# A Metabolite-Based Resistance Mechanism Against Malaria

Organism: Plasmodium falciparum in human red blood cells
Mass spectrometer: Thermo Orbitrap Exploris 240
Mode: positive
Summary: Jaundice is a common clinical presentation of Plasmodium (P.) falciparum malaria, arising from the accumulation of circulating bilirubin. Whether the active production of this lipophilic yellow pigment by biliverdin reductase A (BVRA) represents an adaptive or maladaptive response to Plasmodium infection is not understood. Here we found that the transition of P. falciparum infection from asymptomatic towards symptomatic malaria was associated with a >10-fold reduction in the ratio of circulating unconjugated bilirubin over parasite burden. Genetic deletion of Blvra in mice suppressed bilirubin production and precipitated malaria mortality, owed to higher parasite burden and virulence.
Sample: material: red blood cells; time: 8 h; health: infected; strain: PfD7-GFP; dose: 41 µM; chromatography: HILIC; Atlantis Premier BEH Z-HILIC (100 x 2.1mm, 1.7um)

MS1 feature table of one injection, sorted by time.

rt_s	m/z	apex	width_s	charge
947	799.528	1.9e5	9	-
947	893.295	1.8e5	10	-
947	714.725	1.8e5	7	-
947	757.301	1.7e5	5	1
947	307.083	1.6e5	6	-
947	68.241	1.5e5	6	-
947	757.401	1.5e5	21	-
947	893.469	1.3e5	14	-
947	714.558	1.2e5	14	-
947	175.119	1.2e5	9	-
947	477.251	1.2e5	11	2
947	758.701	1.0e5	17	-
947	769.241	9.6e4	7	-
947	796.262	9.1e4	12	-
947	632.132	8.6e4	7	-
947	846.266	8.5e4	11	-
947	855.349	7.7e4	12	-
947	802.577	7.6e4	10	-
947	769.332	7.5e4	4	-
947	210.110	7.1e4	7	-
947	845.863	6.7e4	18	-
947	896.214	6.2e4	19	-
947	847.111	5.9e4	5	-
947	368.219	5.8e4	10	-
947	156.076	5.3e4	5	-
947	68.351	4.9e4	5	-
947	839.609	4.9e4	12	-
947	715.059	4.8e4	9	-
947	759.800	4.3e4	10	-
947	863.260	4.1e4	11	-
948	841.223	3.3e5	15	-
948	759.401	2.7e5	5	-
948	857.769	2.5e5	20	-
948	890.824	2.3e5	13	-
948	759.501	2.0e5	13	-
948	759.551	1.9e5	4	-
948	857.870	1.9e5	8	-
948	893.412	1.7e5	7	-
948	893.177	1.5e5	15	-
948	857.970	1.2e5	12	-
948	651.115	1.1e5	9	-
948	759.652	1.1e5	6	-
948	846.062	1.0e5	11	-
948	188.128	1.0e5	21	-
948	892.939	9.7e4	10	-
948	894.056	8.8e4	13	-
948	894.351	8.3e4	18	-
948	896.291	8.2e4	14	-
948	800.262	7.6e4	7	-
948	800.421	7.4e4	14	-
948	798.526	6.9e4	11	-
948	721.287	6.9e4	7	-
948	894.113	6.3e4	15	-
948	308.091	6.1e4	6	-
948	769.424	4.2e4	9	-
949	146.165	2.5e5	19	-
949	797.001	2.4e5	29	-
949	799.580	2.1e5	6	-
949	90.055	2.1e5	265	-
949	799.158	1.9e5	12	-
949	890.882	1.9e5	15	-
949	757.350	1.6e5	7	-
949	759.202	1.5e5	10	-
949	796.789	1.2e5	6	-
949	651.104	1.1e5	12	-
949	780.064	1.0e5	8	-
949	842.444	9.7e4	15	3
949	842.333	8.2e4	12	-
949	832.414	8.2e4	11	-
949	798.475	6.6e4	9	-
949	840.554	6.0e4	6	-
950	779.244	1.8e5	6	-
950	714.641	1.3e5	16	3
950	714.390	8.4e4	10	-
950	797.421	8.0e4	21	-
950	844.220	7.1e4	17	-
950	613.184	6.8e4	9	-
950	858.169	5.2e4	13	-
951	171.149	2.6e5	300	-
951	759.602	1.3e5	12	-
951	757.200	1.1e5	12	-
951	842.555	9.2e4	10	2
951	757.100	7.9e4	15	-
951	892.881	6.8e4	15	-
951	800.368	6.6e4	9	-
951	891.235	6.1e4	7	-
951	844.387	5.9e4	7	-
951	832.128	5.7e4	8	-
951	796.157	4.9e4	19	-
952	841.055	1.5e5	13	-
952	797.317	1.4e5	20	-
952	798.578	1.3e5	11	-
952	891.059	1.2e5	10	-
952	842.665	8.9e4	16	-
952	846.773	8.1e4	12	-
952	845.964	7.7e4	20	-
952	840.388	6.7e4	7	-
952	759.703	6.1e4	6	-
952	840.500	5.4e4	5	-
952	692.058	5.2e4	17	-
952	799.737	5.0e4	20	-
952	802.525	4.8e4	6	-
952	131.162	4.4e4	46	-
952	156.149	3.8e4	46	-
953	843.890	1.6e5	16	-
953	893.058	1.0e5	12	-
953	796.104	7.6e4	10	-
953	657.122	7.2e4	17	-
953	840.610	5.7e4	16	-
953	896.445	5.7e4	30	-
953	798.000	4.9e4	11	-
953	144.138	3.8e4	47	-
954	841.611	1.5e5	16	-
954	842.944	9.2e4	20	-
954	844.331	7.0e4	6	-
954	842.831	5.1e4	6	-
955	714.475	1.1e5	16	-
955	798.368	8.6e4	11	-
955	832.342	7.8e4	11	-
955	798.106	4.0e4	8	-
956	843.945	1.1e5	19	-
956	723.193	8.3e4	6	-
956	846.719	7.2e4	24	-
956	800.051	6.0e4	12	-
956	802.155	5.3e4	5	-
956	894.235	4.7e4	9	-
956	798.894	3.9e4	11	-
956	210.112	3.9e4	17	-
957	759.551	1.8e5	8	-
957	842.166	5.6e4	18	-
957	855.223	5.0e4	6	-
957	889.703	4.1e4	12	-
957	890.411	7.0e4	31	-
957	799.000	5.0e4	12	-
957	889.821	4.9e4	17	-
958	846.885	8.2e4	7	-
958	832.270	7.6e4	34	-
958	843.333	5.8e4	12	-
958	896.701	4.3e4	7	-
958	892.351	4.3e4	6	-
959	802.365	6.9e4	9	-
959	844.887	6.6e4	8	-
959	757.552	6.3e4	13	-
959	844.164	5.7e4	8	3
959	802.418	5.2e4	15	-
959	144.982	3.9e4	47	-
960	757.601	1.3e5	7	-
960	891.998	7.1e4	6	-
960	799.841	4.2e4	12	-
961	797.475	8.1e4	21	-
961	844.110	7.7e4	21	-
961	801.315	5.4e4	17	-
961	846.828	4.7e4	8	-
961	277.158	4.4e4	7	-
962	799.159	2.3e5	15	-
962	800.474	8.5e4	7	-
963	839.445	7.2e4	12	-
963	843.276	5.3e4	12	-
963	400.039	5.2e4	7	-
963	849.215	4.9e4	9	-
963	188.978	4.3e4	47	-
963	336.310	4.0e4	47	-
964	840.498	5.0e4	6	-
964	893.997	4.5e4	4	-
964	412.993	4.4e4	7	-
964	855.725	4.0e4	9	-
965	378.057	1.9e5	7	-
965	846.664	7.0e4	41	-
965	800.156	6.5e4	33	-
965	802.312	5.2e4	9	-
965	890.002	5.1e4	13	-
965	845.770	4.7e4	7	-
965	800.260	4.5e4	7	-
965	896.584	4.3e4	14	-
965	394.031	4.1e4	6	-
966	797.264	2.4e5	7	1
966	846.773	7.2e4	33	-
966	858.070	5.4e4	15	-
966	798.474	5.1e4	6	-
966	842.998	4.7e4	6	-
966	891.706	4.6e4	6	-
967	194.117	3.4e5	7	-
967	798.684	8.5e4	31	-
967	893.648	6.6e4	8	-
967	842.277	5.8e4	24	-
967	844.941	5.5e4	7	2
967	840.388	5.1e4	7	-
968	799.212	2.7e5	29	-
968	843.556	2.6e5	22	1
968	801.366	7.0e4	7	-
968	723.431	6.9e4	10	-
968	840.443	6.7e4	8	-
968	798.737	6.4e4	14	-
968	846.607	6.0e4	8	3
968	896.760	5.0e4	10	-
968	892.528	4.2e4	8	-
968	784.692	4.2e4	15	-
968	408.368	4.0e4	45	-
968	799.893	3.9e4	7	-
969	890.529	1.8e5	16	-
